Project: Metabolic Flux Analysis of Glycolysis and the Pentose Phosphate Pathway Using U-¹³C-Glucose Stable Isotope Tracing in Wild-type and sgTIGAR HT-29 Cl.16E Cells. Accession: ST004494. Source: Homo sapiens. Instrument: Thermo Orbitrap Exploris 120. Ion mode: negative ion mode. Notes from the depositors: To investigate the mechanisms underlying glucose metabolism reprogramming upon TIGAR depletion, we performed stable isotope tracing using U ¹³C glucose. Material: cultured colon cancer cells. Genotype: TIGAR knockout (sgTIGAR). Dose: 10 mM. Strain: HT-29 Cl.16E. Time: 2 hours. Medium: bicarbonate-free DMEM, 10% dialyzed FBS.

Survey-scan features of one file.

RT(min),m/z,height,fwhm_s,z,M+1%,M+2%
4.70,243.0769,2.1e5,2,-,-,-
4.70,272.0864,1.8e6,3,1,12,-
4.70,261.0808,1.6e6,2,1,14,12
4.70,202.0788,1.4e6,4,1,17,-
4.70,245.0755,5.2e5,2,1,20,-
4.70,228.0642,3.8e5,2,-,-,-
4.70,192.0228,3.4e5,1,-,-,-
4.70,359.1587,2.2e5,2,-,-,-
4.70,435.5700,2.2e5,2,-,-,-
4.70,259.0678,2.1e5,2,-,-,-
4.71,72.0091,1.6e6,2,-,-,-
4.71,186.0384,1.5e6,1,-,-,-
4.71,133.0143,3.3e5,4,-,-,-
4.71,240.0601,1.9e5,3,-,-,-
4.71,525.1443,1.8e5,2,-,-,-
4.71,424.5791,1.6e6,4,2,31,-
4.71,203.0866,9.5e5,3,-,-,-
4.71,184.0591,4.2e5,3,-,-,-
4.71,364.1482,3.4e5,2,-,-,-
4.71,275.0965,2.3e5,2,-,-,-
4.71,96.9696,1.8e5,11,-,-,-
4.72,84.0455,4.0e5,2,-,-,-
4.72,144.0279,3.9e5,4,-,-,-
4.72,298.0310,2.4e5,2,-,-,-
4.72,607.1466,2.0e5,2,-,-,-
4.72,247.0338,1.9e5,2,-,-,-
4.72,280.0204,1.9e5,2,-,-,-
4.72,72.0091,1.7e6,2,1,3,15
4.72,192.0229,7.9e5,1,-,-,-
4.72,237.0801,4.9e5,2,-,-,-
4.72,284.0968,3.5e5,3,-,-,-
4.72,232.0570,2.2e5,2,-,-,-
4.72,440.0874,2.0e5,2,-,-,-
4.72,201.0493,1.7e5,2,-,-,-
4.72,446.1515,7.4e5,2,1,22,8
4.72,187.0417,2.1e5,6,-,-,-
4.72,313.0629,1.8e5,3,-,-,-
4.72,253.1445,1.8e5,6,-,-,-
4.73,458.1918,5.3e5,2,1,10,-
4.73,161.9940,2.7e5,4,-,-,-
4.73,395.0660,2.5e5,3,-,-,-
4.73,217.0637,2.3e5,2,-,-,-
4.73,522.0905,2.1e5,2,-,-,-
4.73,192.0230,8.5e5,2,-,-,-
4.73,112.0517,5.3e5,7,-,-,-
4.73,268.0414,2.5e5,6,-,-,-
4.74,477.0690,3.5e5,3,1,20,14
4.74,377.0856,2.1e5,3,-,-,-
4.74,559.0721,2.0e5,3,1,29,-
4.74,520.1883,8.6e5,2,1,24,8
4.75,350.0445,3.3e5,5,-,-,-
4.75,514.0506,2.5e5,4,-,-,-
4.75,194.9058,2.6e5,3,-,-,-
4.75,475.1669,2.2e5,3,1,21,-
4.76,432.0476,3.7e5,4,1,20,-
4.76,415.1458,7.6e5,3,-,-,-
4.77,478.1414,9.6e5,3,1,19,5
4.77,143.9914,3.3e5,2,-,-,-
4.77,451.1225,2.1e5,3,-,-,-
4.78,87.0087,1.2e6,1,-,-,-
4.78,404.1046,3.7e5,6,1,18,-
4.78,112.0517,5.1e5,4,-,-,-
4.78,416.1444,2.9e5,5,-,-,-
4.79,311.1088,1.2e6,3,1,12,-
4.79,308.0988,1.1e6,3,1,11,-
4.79,201.0711,9.1e5,2,-,-,-
4.79,145.0619,8.4e5,1,-,-,-
4.79,76.0315,5.5e5,2,-,-,-
4.79,90.0188,5.3e5,2,-,-,-
4.79,286.1239,5.2e5,3,-,-,-
4.79,162.0683,4.7e5,2,-,-,-
4.79,319.1357,4.7e5,3,-,-,-
4.79,317.1289,4.0e5,2,1,13,-
4.79,284.0987,3.7e5,2,-,-,-
4.79,128.0354,3.5e5,17,-,-,-
4.79,134.0472,2.4e5,4,-,-,-
4.79,222.0620,2.0e5,2,-,-,-
4.80,118.0510,1.0e6,3,1,6,-
4.80,117.0194,9.8e5,2,-,-,-
4.80,387.0262,8.8e5,20,1,15,-
4.80,125.0245,6.1e5,2,1,11,-
4.80,367.1053,6.0e5,3,1,20,-
4.80,99.0088,5.0e5,2,-,-,-
4.80,85.0295,4.7e5,3,-,-,-
4.80,135.0299,4.5e5,4,-,-,-
4.80,129.0194,1.9e5,3,-,-,-
4.80,83.0138,1.7e5,2,-,-,-
4.80,195.0510,1.5e6,3,1,10,-
4.80,305.0231,1.2e6,21,-,-,-
4.80,359.1195,7.8e5,3,1,17,-
4.80,203.0866,5.3e5,3,-,-,-
4.80,656.9967,4.4e5,13,1,17,-
4.80,574.9936,4.0e5,19,1,20,-
4.80,738.9998,3.2e5,9,-,-,-
4.80,71.0138,2.8e5,2,-,-,-
4.80,97.0295,2.2e5,3,-,-,-
4.80,328.9843,2.1e5,19,-,-,-
4.80,73.0295,2.1e5,7,-,-,-
4.80,72.9931,2.0e5,3,-,-,-
4.80,113.0245,1.9e5,2,-,-,-
4.80,366.1089,1.9e5,2,1,28,65
4.80,124.0074,1.8e5,3,-,-,-
4.81,177.0405,7.5e5,2,-,-,-
4.81,159.0299,7.0e5,2,1,6,-
4.81,469.0292,5.6e5,14,-,-,-
4.81,410.9873,4.9e5,19,-,-,-
4.81,101.0244,3.8e5,3,-,-,-
4.81,633.0354,3.1e5,14,1,16,-
4.81,492.9905,3.1e5,13,-,-,-
4.81,821.0031,2.1e5,4,1,33,-
4.81,345.0155,2.7e5,19,-,-,-
4.81,509.0218,2.3e5,13,1,20,-
4.81,672.9707,2.1e5,14,1,34,-
4.81,290.0882,1.9e5,3,-,-,-
4.81,551.0324,4.7e5,14,-,-,-
4.81,590.9675,2.0e5,18,-,-,-
4.82,116.9725,3.4e5,5,-,-,-
4.82,427.0186,2.0e5,19,-,-,-
4.82,278.9814,4.2e5,3,-,-,-
4.84,74.0247,7.1e5,1,-,-,-
4.84,116.9286,1.1e6,4,-,-,-
4.84,168.9894,3.2e5,16,-,-,-
4.85,130.0874,3.6e5,4,-,-,-
4.85,134.8947,2.5e5,2,-,-,-
4.85,261.0286,1.8e5,3,-,-,-
4.86,143.9915,6.8e5,5,-,-,-
4.86,112.0517,4.7e5,3,-,-,-
4.86,116.9725,3.5e5,2,-,-,-
4.88,201.0255,1.2e6,8,-,-,-
4.88,154.9474,2.1e5,18,-,-,-
4.88,89.0244,3.0e5,12,-,-,-
4.90,201.0255,1.2e6,2,-,-,-
4.90,134.8947,2.9e5,2,-,-,-
4.91,102.0561,4.1e5,5,-,-,-
4.91,116.9725,3.5e5,3,-,-,-
4.91,143.9915,7.7e5,8,-,-,-
4.91,112.0517,4.9e5,2,-,-,-
4.91,417.5713,4.0e5,4,2,28,-
4.92,130.0874,3.1e5,2,-,-,-
4.96,131.0350,1.8e5,3,-,-,-
4.97,78.9590,2.7e5,3,-,-,-
4.98,130.0874,3.5e5,3,-,-,-
5.00,112.0517,4.7e5,4,-,-,-
5.00,168.0247,1.5e6,2,1,2,4
5.00,374.0834,6.3e5,2,1,5,5
5.00,286.0603,4.9e5,3,1,9,5
5.00,314.0624,4.9e5,2,-,-,-
5.00,195.0510,3.7e5,4,-,-,-
5.00,456.0865,2.2e5,3,1,9,-
5.00,166.0179,2.0e5,3,1,18,-
5.00,478.0684,1.9e5,3,-,-,-
5.01,377.0579,2.1e5,2,-,-,-
5.01,102.0561,3.2e5,3,-,-,-
5.02,78.9590,3.0e5,3,-,-,-
5.02,378.0976,1.8e5,3,1,18,14
5.03,116.9286,8.3e5,6,-,-,-
5.03,194.9059,9.2e5,14,-,-,-
5.03,168.9894,2.9e5,3,-,-,-
5.05,112.0517,4.3e5,2,-,-,-
5.05,116.9725,3.6e5,4,-,-,-
5.06,143.9915,7.3e5,5,1,3,-
5.06,103.0037,5.9e5,4,-,-,-
5.07,194.9059,8.4e5,3,-,-,-
5.07,119.9470,2.0e5,12,-,-,-
5.08,134.8947,3.9e5,14,-,-,-
5.08,78.9590,3.9e5,4,-,-,-
5.09,114.0561,4.0e5,5,-,-,-
5.09,195.0510,5.2e5,4,-,-,-
5.10,624.0641,2.2e5,5,-,-,-
5.10,140.0118,1.4e6,1,-,-,-
5.10,460.0578,4.1e5,4,1,12,-
5.10,400.0366,2.7e5,4,-,-,-
5.10,128.0353,2.6e5,4,-,-,-
5.10,187.0635,2.5e5,2,1,23,21
5.11,185.0568,7.1e5,2,1,11,-
5.11,112.0517,4.9e5,2,-,-,-
5.11,158.0459,3.7e5,2,-,-,-
5.11,527.0001,2.9e5,28,1,32,-
5.11,74.0247,2.6e5,2,-,-,-
5.11,115.0594,1.8e5,2,-,-,-
5.11,114.0561,8.0e5,2,-,-,-
5.11,378.0547,5.0e5,4,-,-,-
5.11,313.1349,4.3e5,2,-,-,-
5.11,697.0958,3.4e5,3,1,22,-
5.11,102.0561,3.2e5,6,-,-,-
5.11,189.0791,3.0e5,1,-,-,-
5.11,88.0404,2.5e5,6,-,-,-
5.11,167.0462,2.3e5,2,-,-,-
5.11,773.1016,1.8e5,2,1,17,-
5.12,152.9959,1.7e6,2,1,4,-
5.12,521.9834,8.4e5,28,-,-,-
5.12,925.1620,7.7e5,2,1,22,-
5.12,615.0925,6.6e5,3,1,19,-
5.12,770.1274,5.0e5,2,1,22,-
5.12,429.1044,4.0e5,2,-,-,-
5.12,666.1427,3.9e5,2,-,-,-
5.12,89.0244,3.3e5,4,-,-,-
5.12,473.0683,3.2e5,2,-,-,-
5.12,272.0072,3.1e5,4,-,-,-
5.12,528.1906,2.9e5,2,-,-,-
5.12,236.0305,2.8e5,3,-,-,-
5.12,134.0473,2.5e5,18,-,-,-
5.12,78.9581,1.7e5,2,-,-,-
5.12,688.1242,1.5e6,2,1,18,5
5.12,78.9590,1.1e6,3,-,-,-
5.12,533.0895,9.1e5,2,1,17,-
5.12,195.0510,6.9e5,3,1,9,-
5.12,313.9739,6.2e5,2,1,17,-
5.12,112.0517,5.6e5,5,-,-,-
5.12,903.1812,4.1e5,2,1,20,-
5.12,130.0874,3.7e5,9,1,10,-
5.12,382.1215,3.5e5,2,-,-,-
5.12,556.1648,3.3e5,2,1,22,-
5.12,467.0603,2.9e5,2,-,-,-
5.12,555.0715,2.2e5,2,-,-,-
5.12,704.0984,2.1e5,2,-,-,-
5.12,536.0638,2.1e5,3,-,-,-
5.12,318.0336,1.9e5,3,-,-,-
5.13,759.2440,1.7e6,2,1,31,9
5.13,202.0788,8.0e5,3,1,14,-
5.13,203.0867,5.2e5,2,-,-,-
5.13,215.0458,3.5e5,2,-,-,-
5.13,852.1302,2.9e5,2,-,-,-
5.13,435.1732,2.7e5,2,1,19,-
5.13,272.1083,2.0e5,2,-,-,-
5.13,568.2050,1.2e6,3,1,7,4
5.13,154.0622,8.9e5,12,-,-,-
5.13,201.0711,6.5e5,4,1,8,-
5.13,116.9285,6.1e5,1,-,-,-
5.13,442.0171,3.1e5,22,-,-,-
5.13,463.9865,2.5e5,23,-,-,-
5.13,688.2069,2.5e5,2,1,25,-
5.13,779.0990,2.0e5,3,-,-,-
5.14,607.1839,8.7e5,2,1,23,5
5.14,389.1259,1.9e5,4,-,-,-
5.14,443.1407,1.9e5,3,-,-,-
5.14,542.0608,3.6e5,4,-,-,-
5.14,271.4728,2.7e5,22,2,26,-
5.14,116.9725,2.1e5,1,-,-,-
5.14,416.1449,7.7e5,2,-,-,-
5.16,116.9286,8.3e5,4,-,-,-
5.17,345.0155,1.8e5,5,-,-,-
5.17,305.0231,6.6e5,6,-,-,-
5.17,469.0292,2.9e5,5,-,-,-
5.17,551.0324,2.2e5,5,-,-,-
5.18,387.0262,4.9e5,5,1,12,-
5.18,116.9725,3.0e5,2,-,-,-
5.18,656.9967,2.0e5,5,-,-,-
5.19,223.0200,4.3e5,6,1,7,-
5.19,543.9654,2.5e5,23,-,-,-
5.19,201.0255,1.5e6,17,1,7,-
5.19,143.9915,6.8e5,5,-,-,-
5.19,134.8947,4.0e5,5,-,-,-
5.19,447.0343,2.0e5,8,-,-,-
5.19,492.9905,1.8e5,5,1,13,-
5.19,574.9936,2.3e5,5,1,18,-
5.20,410.9873,2.8e5,5,1,10,-
5.20,195.9058,2.0e5,11,1,9,-
5.20,116.9725,3.2e5,3,-,-,-
5.21,130.0874,3.0e5,4,-,-,-
5.22,194.9059,1.1e6,11,-,-,-
5.22,119.9470,1.9e5,11,-,-,-
5.23,346.0557,1.4e6,3,1,16,-
5.23,351.0725,5.8e5,3,1,27,6
5.23,216.9812,1.9e5,2,-,-,-
5.24,128.0353,5.1e5,1,1,8,-
5.24,350.0403,1.4e6,4,1,13,15
5.24,78.9590,1.4e6,3,-,-,-
5.24,344.0323,3.4e5,3,1,15,16
5.24,102.0561,2.5e5,3,-,-,-
5.24,366.0143,2.2e5,4,1,25,-
5.24,413.0360,2.0e5,4,-,-,-
5.25,288.0660,1.5e6,2,1,12,18
5.25,635.1423,1.3e6,2,1,26,29
5.25,310.0900,1.1e6,2,1,29,6
5.25,657.1245,9.6e5,2,1,29,28
5.25,679.1063,8.2e5,2,1,26,-
5.25,254.0783,8.1e5,2,1,15,21
5.25,307.0746,5.8e5,2,-,-,-
5.25,201.0711,5.0e5,4,1,7,8
5.25,143.0462,3.9e5,2,-,-,-
5.25,701.0881,3.9e5,3,1,33,28
5.25,310.0792,3.3e5,2,1,24,17
5.25,110.9853,3.3e5,3,-,-,-
5.25,177.0339,2.8e5,2,-,-,-
5.25,681.1145,2.6e5,2,1,28,23
5.25,448.0174,2.5e5,4,-,-,-
5.25,210.0884,2.5e5,2,-,-,-
5.25,723.0700,2.0e5,3,-,-,-
5.25,410.0615,1.9e5,3,-,-,-
5.25,202.0788,7.3e5,3,1,18,-
5.25,203.0866,4.3e5,3,-,-,-
5.25,130.0874,4.1e5,13,-,-,-
5.25,160.0074,3.4e5,2,-,-,-
5.25,203.0231,2.5e5,33,-,-,-
5.25,406.0017,2.5e5,2,-,-,-
5.26,161.0455,1.4e6,2,1,7,7
5.26,382.1215,6.8e5,2,1,6,-
5.26,74.0247,2.5e5,5,-,-,-
5.26,432.0434,7.7e5,4,-,-,-
5.26,99.0452,4.5e5,2,-,-,-
5.26,267.0722,4.2e5,3,1,10,-
5.27,596.0497,2.7e5,5,-,-,-
5.27,664.1176,8.6e5,3,1,25,-
5.27,514.0465,4.3e5,5,-,-,-
5.27,669.1345,2.3e5,2,1,21,-
5.28,686.0995,2.0e5,2,1,25,-
5.28,146.9660,1.6e6,2,-,-,-
5.29,143.9915,4.6e5,3,-,-,-
5.29,116.9725,2.6e5,3,-,-,-
5.29,203.0231,2.4e5,5,-,-,-
5.31,321.1304,3.0e5,6,1,19,-
5.31,73.5673,2.0e5,1,-,-,-
5.32,154.0622,9.2e5,1,-,-,-
5.32,644.0392,5.8e5,2,1,21,5
5.32,724.0764,3.3e5,2,1,37,-
5.32,806.0796,2.6e5,2,1,27,-
5.32,684.0839,1.1e6,2,1,24,7
5.32,562.0358,1.1e6,2,1,18,5
5.32,148.0524,7.1e5,1,-,-,-
5.32,744.1054,6.3e5,2,1,29,6
5.32,112.0517,5.8e5,8,-,-,-
5.32,689.1006,3.6e5,2,-,-,-
5.32,749.1222,2.0e5,2,-,-,-
5.32,747.0794,1.9e5,2,-,-,-
5.32,726.0430,1.9e5,2,1,30,-
5.33,150.0590,3.4e5,1,-,-,-
5.33,567.0525,3.0e5,2,-,-,-
5.33,544.0673,2.6e5,3,-,-,-
5.33,231.0235,1.2e6,1,1,5,-
5.33,130.0420,1.1e6,1,-,-,-
5.33,168.0278,9.2e5,1,-,-,-
5.33,134.8947,5.1e5,8,-,-,-
5.33,233.0302,3.9e5,1,-,-,-
5.33,73.5673,3.7e5,2,-,-,-
5.33,195.0325,1.9e5,1,-,-,-
5.33,136.8917,1.8e5,14,-,-,-
5.34,183.9707,1.2e6,1,-,-,-
5.34,550.0874,1.2e6,3,1,23,7
5.34,672.1355,5.5e5,2,1,27,-
5.34,250.0309,4.1e5,2,-,-,-
5.34,104.0623,3.9e5,1,-,-,-
5.34,135.0210,3.7e5,2,-,-,-
5.34,100.9336,1.7e6,1,-,-,-
5.34,151.0626,1.1e6,1,-,-,-
5.34,853.1187,9.3e5,2,1,37,35
5.34,196.0364,6.5e5,1,-,-,-
5.34,105.0659,6.4e5,2,-,-,-
5.34,836.1537,4.5e5,2,1,39,47
5.34,858.1356,2.9e5,2,-,-,-
5.34,87.0087,2.7e5,1,-,-,-
5.35,831.1375,1.6e6,2,1,39,39
5.35,195.0510,1.1e6,3,-,-,-
5.35,809.1549,6.2e5,2,1,42,39
5.35,316.1257,4.6e5,2,-,-,-
5.35,115.0222,3.8e5,5,-,-,-
5.35,308.0987,3.0e5,2,-,-,-
5.35,814.1719,2.5e5,2,-,-,-
5.35,114.0188,2.4e5,1,-,-,-
5.35,314.1189,9.4e5,2,-,-,-
5.35,165.9602,6.0e5,3,-,-,-
5.35,528.0799,5.3e5,2,-,-,-
5.35,421.1576,4.0e5,2,-,-,-
5.35,375.0188,3.9e5,2,-,-,-
5.35,382.1215,3.7e5,2,-,-,-
5.35,116.0255,3.5e5,3,-,-,-
5.35,247.9778,3.5e5,3,-,-,-
5.35,552.0686,2.3e5,2,-,-,-
5.35,139.9810,2.1e5,2,-,-,-
5.35,194.9969,2.1e5,3,-,-,-
5.35,171.0411,2.1e5,3,-,-,-
5.36,339.0696,1.7e6,2,1,30,-
5.36,201.0710,1.4e6,4,-,-,-
5.36,185.9774,9.2e5,2,-,-,-
5.36,245.9711,9.2e5,3,-,-,-
5.36,231.0986,9.1e5,2,-,-,-
5.36,197.0398,7.2e5,5,-,-,-
5.36,85.0295,4.6e5,3,-,-,-
5.36,379.1358,4.5e5,3,-,-,-
5.36,129.0194,4.1e5,4,-,-,-
5.36,227.9606,3.7e5,3,-,-,-
5.36,1022.1536,3.3e5,1,1,26,64
5.36,451.0963,3.1e5,2,-,-,-
5.36,186.9808,3.0e5,3,-,-,-
5.36,331.0550,2.5e5,2,-,-,-
5.36,100.0404,2.5e5,3,-,-,-
5.36,228.0364,2.3e5,3,-,-,-
5.36,156.9965,2.1e5,2,-,-,-
5.36,175.0158,2.1e5,3,-,-,-
5.36,319.0945,1.8e6,2,1,34,23
5.36,200.9863,1.6e6,2,1,12,-
5.36,359.0448,1.5e6,2,1,15,-
5.36,361.0515,1.1e6,2,-,-,-
5.36,133.0521,1.1e6,2,-,-,-
5.36,170.0345,9.2e5,1,1,19,20
5.36,530.0865,6.7e5,2,1,26,-
5.36,106.0695,6.6e5,2,-,-,-
5.36,117.0102,6.1e5,2,-,-,-
5.36,363.0582,4.3e5,2,-,-,-
5.36,265.1479,3.7e5,2,-,-,-
